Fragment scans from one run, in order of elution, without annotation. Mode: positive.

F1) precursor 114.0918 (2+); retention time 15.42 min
• [55.0551,1]
• [64.4152,1]
• [69.0709,5]
• [72.0816,1]
• [76.5558,1]
• [79.0550,7]
• [96.0813,5]
• [97.0653,1]
• [114.0918,100]
• [133.0539,1]

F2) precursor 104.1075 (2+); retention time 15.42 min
• [58.0660,4]
• [60.0817,22]
• [87.1005,6]
• [104.1075,100]

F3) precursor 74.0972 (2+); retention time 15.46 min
• [56.0505,4]
• [70.8432,1]
• [70.8476,1]
• [74.0972,100]
• [76.9816,1]
• [77.9374,1]
• [83.9732,1]
• [86.3593,1]
• [87.8348,1]
• [87.8664,1]

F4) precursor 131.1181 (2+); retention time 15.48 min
• [72.0452,9]
• [72.0816,63]
• [114.0917,100]
• [131.1180,25]

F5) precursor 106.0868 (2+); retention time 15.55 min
• [60.0452,14]
• [70.0659,77]
• [71.0499,100]
• [73.7736,6]
• [73.8648,6]
• [77.0431,6]
• [83.9361,6]
• [88.0764,58]
• [106.0868,61]
• [121.7869,6]

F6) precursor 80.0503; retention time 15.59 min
• [53.0395,2]
• [80.0503,100]

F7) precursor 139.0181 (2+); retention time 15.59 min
• [56.9658,100]
• [73.4760,22]
• [76.6151,21]
• [77.9450,22]
• [80.0820,22]
• [80.0912,23]
• [86.3687,23]
• [96.2292,25]
• [121.7914,22]
• [154.3026,26]

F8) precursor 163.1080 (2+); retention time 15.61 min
• [68.0503,26]
• [82.0658,10]
• [86.0607,89]
• [89.0603,5]
• [128.0708,13]
• [146.0813,100]
• [163.1082,25]

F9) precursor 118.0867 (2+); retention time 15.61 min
• [55.0552,14]
• [70.2678,3]
• [72.0816,100]
• [76.3748,3]
• [76.3991,4]
• [79.7151,4]
• [87.1254,3]
• [87.1698,3]
• [101.0604,4]
• [118.0867,11]

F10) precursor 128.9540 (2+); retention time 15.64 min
• [62.9825,25]
• [73.4114,4]
• [73.4337,4]
• [76.5759,4]
• [79.9031,4]
• [79.9184,4]
• [83.5128,4]
• [95.8708,3]
• [107.8883,4]
• [128.9537,100]

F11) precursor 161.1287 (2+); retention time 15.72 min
• [56.0504,9]
• [67.0550,12]
• [84.0815,74]
• [85.0654,22]
• [102.0918,40]
• [114.0916,12]
• [126.0916,68]
• [143.1181,100]
• [144.1020,66]
• [161.1283,20]

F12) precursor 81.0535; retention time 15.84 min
• [54.0428,1]
• [81.0535,100]

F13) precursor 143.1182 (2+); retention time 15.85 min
• [56.0504,6]
• [84.0815,84]
• [126.0916,69]
• [143.1181,100]

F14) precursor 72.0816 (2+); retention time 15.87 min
• [55.0552,3]
• [57.0582,1]
• [72.0816,100]
• [79.7873,1]
• [79.7929,1]

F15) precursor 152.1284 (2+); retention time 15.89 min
• [59.0501,100]
• [73.0655,15]
• [89.0604,4]
• [117.0913,15]
• [134.0604,8]
• [135.1023,16]

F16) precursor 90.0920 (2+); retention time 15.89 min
• [55.0551,50]
• [72.0815,100]
• [73.0656,17]
• [73.0848,18]
• [73.3187,3]
• [73.3632,3]
• [79.9119,3]
• [87.2551,3]
• [90.0919,30]
• [107.8811,4]

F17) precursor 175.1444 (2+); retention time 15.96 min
• [56.0504,6]
• [67.0550,6]
• [84.0815,100]
• [130.0865,73]
• [130.1231,9]
• [140.1075,3]
• [157.1341,7]
• [158.1180,8]
• [175.1444,94]

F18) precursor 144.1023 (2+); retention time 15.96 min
• [60.0453,15]
• [67.0551,25]
• [84.0815,36]
• [85.0655,63]
• [85.0848,33]
• [102.0920,100]
• [113.0297,5]
• [126.0923,8]
• [127.0952,35]
• [144.1023,61]

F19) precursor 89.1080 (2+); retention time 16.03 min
• [72.0451,4]
• [72.0816,100]

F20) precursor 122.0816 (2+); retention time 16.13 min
• [58.0660,8]
• [61.0294,8]
• [68.0504,17]
• [69.0344,25]
• [81.0455,50]
• [83.3614,6]
• [86.0607,42]
• [87.0446,16]
• [104.0713,68]
• [122.0816,100]

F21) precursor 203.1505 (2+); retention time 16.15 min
• [70.0659,54]
• [70.9102,2]
• [71.0612,22]
• [88.0876,14]
• [115.0869,8]
• [116.0709,25]
• [133.0972,19]
• [158.1296,9]
• [172.1082,33]
• [203.1507,100]

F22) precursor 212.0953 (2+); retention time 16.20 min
• [58.0660,5]
• [59.0499,1]
• [72.0815,4]
• [88.0763,1]
• [90.0920,3]
• [123.0114,3]
• [168.0694,1]
• [195.1132,1]
• [212.0953,100]

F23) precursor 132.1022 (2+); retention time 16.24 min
• [69.0710,3]
• [70.9612,4]
• [73.9531,4]
• [80.4559,3]
• [84.1184,4]
• [86.0971,100]
• [87.9904,4]
• [96.2312,4]
• [121.7891,4]
• [132.1022,16]

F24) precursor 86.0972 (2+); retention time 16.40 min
• [69.0707,6]
• [86.0971,100]

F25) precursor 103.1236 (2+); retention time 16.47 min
• [69.0707,8]
• [86.0971,100]

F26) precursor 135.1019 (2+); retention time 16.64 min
• [59.0501,27]
• [70.8401,17]
• [73.0656,100]
• [73.7491,20]
• [73.7717,17]
• [76.8927,18]
• [76.9202,22]
• [80.3006,19]
• [80.3634,20]
• [83.9085,23]

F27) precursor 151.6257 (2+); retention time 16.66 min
• [58.0660,29]
• [59.0501,2]
• [59.0738,24]
• [60.0816,3]
• [72.0817,1]
• [74.0610,3]
• [84.0814,4]
• [114.1282,5]
• [128.6229,8]
• [151.6257,100]

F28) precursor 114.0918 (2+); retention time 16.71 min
• [55.0552,1]
• [68.0502,1]
• [69.0708,6]
• [73.4515,1]
• [76.5106,1]
• [79.0550,8]
• [79.9752,1]
• [96.0813,4]
• [97.0655,1]
• [114.0918,100]

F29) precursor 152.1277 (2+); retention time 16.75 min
• [58.0660,27]
• [59.0500,24]
• [59.0694,5]
• [59.0738,21]
• [60.0772,6]
• [73.0656,4]
• [117.0911,3]
• [129.1247,6]
• [135.1019,3]
• [152.1273,100]

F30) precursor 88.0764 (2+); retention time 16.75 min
• [70.0660,87]
• [88.0764,100]

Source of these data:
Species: Homo sapiens
Mass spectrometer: Thermo Q Exactive HF hybrid Orbitrap
Study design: Global polar stool metabolomics in children at high risk of peanut allergy, comparing those who developed peanut allergy with those who stayed tolerant. Stool was sampled in infancy and again in mid-childhood from the same children.
Sample: clinical group: not peanut allergic (tolerant); material: feces; chromatography: HILIC; SeQuant ZIC-pHILIC (150 x 2.1 mm,5um); allergic infant: Tolerant 8 yrs
Dataset: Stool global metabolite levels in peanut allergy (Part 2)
